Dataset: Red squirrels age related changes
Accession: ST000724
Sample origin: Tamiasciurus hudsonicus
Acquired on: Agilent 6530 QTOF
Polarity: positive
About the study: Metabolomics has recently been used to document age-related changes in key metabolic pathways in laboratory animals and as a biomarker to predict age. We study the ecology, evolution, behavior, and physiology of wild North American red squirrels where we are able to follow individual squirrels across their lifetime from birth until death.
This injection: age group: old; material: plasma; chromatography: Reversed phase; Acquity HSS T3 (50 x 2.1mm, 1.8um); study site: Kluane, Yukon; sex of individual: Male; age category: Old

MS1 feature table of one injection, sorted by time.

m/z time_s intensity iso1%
370.296 1150 1.0e4 30
319.223 1150 3.6e3 -
419.207 1151 1.6e4 26
301.145 1151 1.3e4 22
186.983 1151 3.0e3 -
394.294 1152 5.3e3 37
365.275 1152 5.3e3 23
261.149 1152 4.4e3 -
343.296 1152 1.3e4 25
291.160 1152 5.4e3 22
430.293 1152 3.7e3 43
359.220 1153 4.4e3 22
367.246 1154 5.3e3 27
335.220 1154 4.2e3 27
391.282 1154 3.1e3 -
413.266 1155 5.4e3 -
681.310 1155 5.3e3 -
337.235 1155 1.3e4 -
97.973 1155 4.1e3 -
315.252 1155 3.7e3 -
95.086 1156 4.8e3 -
295.227 1156 1.2e4 20
777.845 1156 9.0e3 -
311.156 1156 7.7e3 18
244.228 1156 7.7e3 22
144.587 1156 6.4e3 -
151.148 1156 4.8e3 -
149.133 1156 4.0e3 -
153.128 1157 2.0e4 14
777.624 1157 1.4e4 -
777.516 1157 1.4e4 -
777.735 1157 1.2e4 -
875.316 1157 7.4e3 -
277.217 1157 7.2e3 -
755.396 1157 7.0e3 -
313.238 1157 6.1e3 23
121.101 1157 5.9e3 -
778.066 1157 4.1e3 -
109.101 1157 4.0e3 -
83.087 1157 3.8e3 -
153.592 1157 3.4e3 -
850.188 1157 2.1e4 -
850.310 1157 1.4e4 -
777.955 1157 6.3e3 -
755.283 1157 3.9e3 -
373.232 1157 3.3e3 -
875.197 1158 1.1e4 -
395.206 1158 1.0e4 20
850.560 1158 6.6e3 -
311.215 1158 3.9e3 -
317.214 1158 3.1e3 -
999.095 1158 1.8e4 -
849.571 1158 1.3e4 -
875.448 1158 5.1e3 -
357.207 1158 4.8e3 -
971.783 1159 1.5e4 -
755.614 1159 1.0e4 -
850.435 1159 9.6e3 -
755.725 1159 8.5e3 -
972.068 1159 6.5e3 -
755.507 1159 9.2e3 72
875.325 1159 7.3e3 -
755.941 1159 4.2e3 -
974.354 1159 3.8e3 -
756.050 1159 3.0e3 -
974.633 1159 3.0e3 -
971.921 1160 9.7e3 -
777.391 1160 8.4e3 -
513.339 1160 3.0e3 -
355.241 1160 5.6e3 -
877.571 1160 3.2e3 -
233.190 1161 3.8e3 -
359.220 1161 7.0e3 28
241.181 1161 4.6e3 -
281.173 1162 1.0e4 16
755.384 1162 5.6e3 -
299.164 1162 6.8e3 24
335.234 1162 3.7e3 -
221.119 1162 3.3e3 -
304.232 1163 6.0e3 35
972.502 1163 4.4e3 -
981.231 1163 3.0e3 -
325.235 1164 1.5e4 21
776.288 1164 9.2e3 -
285.242 1164 6.1e3 -
972.213 1164 4.9e3 42
873.701 1164 4.4e3 -
972.482 1164 4.0e3 -
776.178 1164 1.1e4 -
875.449 1164 3.2e3 -
998.224 1165 9.2e3 -
776.397 1165 6.8e3 -
665.374 1165 6.4e3 42
976.657 1165 5.0e3 -
776.068 1165 1.3e4 -
775.959 1165 1.2e4 -
873.446 1165 1.1e4 -
977.054 1165 3.5e3 -
997.093 1166 1.7e4 -
754.276 1166 6.0e3 -
461.219 1166 4.5e3 -
400.307 1166 1.6e4 27
998.079 1166 1.4e4 -
847.818 1166 1.3e4 -
873.573 1166 6.5e3 -
848.805 1166 5.6e3 -
265.180 1166 4.0e3 -
969.779 1167 1.5e4 -
969.924 1167 9.5e3 -
753.949 1167 8.9e3 -
753.838 1167 7.5e3 108
976.911 1167 5.3e3 -
847.692 1167 4.2e3 -
848.559 1167 1.4e4 -
754.057 1167 9.1e3 -
848.682 1167 8.8e3 -
970.066 1167 6.3e3 -
754.392 1167 4.7e3 56
530.315 1167 3.6e3 -
529.315 1168 1.1e4 29
307.156 1168 8.4e3 21
972.356 1168 5.1e3 -
435.289 1168 5.0e3 43
974.766 1168 4.4e3 33
753.726 1168 4.1e3 -
979.504 1168 3.1e3 -
299.201 1168 1.1e4 22
754.503 1168 3.1e3 -
389.202 1169 3.8e3 36
754.381 1169 3.6e3 73
277.181 1170 4.9e3 -
438.323 1170 4.2e3 39
976.928 1170 4.1e3 -
309.206 1171 1.0e4 18
331.189 1171 9.4e3 20
142.969 1172 3.3e3 -
413.266 1173 6.6e3 33
849.694 1173 4.4e3 -
391.282 1173 3.9e3 -
512.334 1174 1.3e4 27
534.317 1174 6.9e3 28
754.049 1175 4.3e3 -
338.265 1175 5.0e3 -
849.818 1176 3.6e3 -
335.223 1176 1.1e4 -
458.349 1177 1.3e4 33
289.178 1177 5.8e3 -
321.206 1177 3.9e3 -
339.251 1177 6.8e3 23
97.970 1177 4.1e3 -
798.221 1178 9.9e3 -
126.927 1179 6.3e3 -
849.934 1179 3.2e3 -
149.044 1179 4.6e3 -
181.069 1180 1.5e4 -
121.001 1180 8.3e3 -
143.909 1180 8.0e3 -
184.933 1180 6.4e3 -
298.222 1180 6.1e3 -
446.336 1181 1.8e4 -
983.682 1181 1.6e4 67
565.307 1181 4.7e3 38
97.969 1182 4.2e3 -
414.322 1182 1.1e4 29
295.226 1183 7.2e3 -
798.511 1183 3.9e3 -
758.344 1183 8.3e3 -
313.238 1183 7.8e3 -
172.977 1183 6.9e3 -
997.239 1183 4.1e3 -
852.827 1183 3.8e3 -
277.205 1184 4.3e3 -
333.207 1185 3.2e3 -
396.312 1185 8.9e3 30
513.320 1186 1.6e4 33
291.196 1186 8.4e3 28
331.191 1186 9.9e3 23
267.193 1187 6.8e3 27
455.316 1187 4.4e3 41
267.195 1187 8.3e3 22
479.336 1187 4.5e3 -
359.210 1187 3.9e3 -
501.319 1187 3.5e3 47
297.206 1188 1.2e4 18
227.201 1188 5.3e3 -
399.202 1188 3.4e3 -
594.387 1188 3.4e3 50
253.214 1188 3.0e3 -
311.220 1188 1.1e4 20
315.233 1188 3.7e3 -
281.176 1188 3.7e3 -
430.246 1188 3.3e3 -
435.201 1189 1.6e4 25
237.185 1189 3.9e3 -
251.168 1189 5.3e3 -
287.164 1190 4.8e3 -
221.156 1191 5.7e3 -
182.985 1191 5.6e3 -
365.232 1191 3.6e3 -
235.170 1191 1.2e4 19
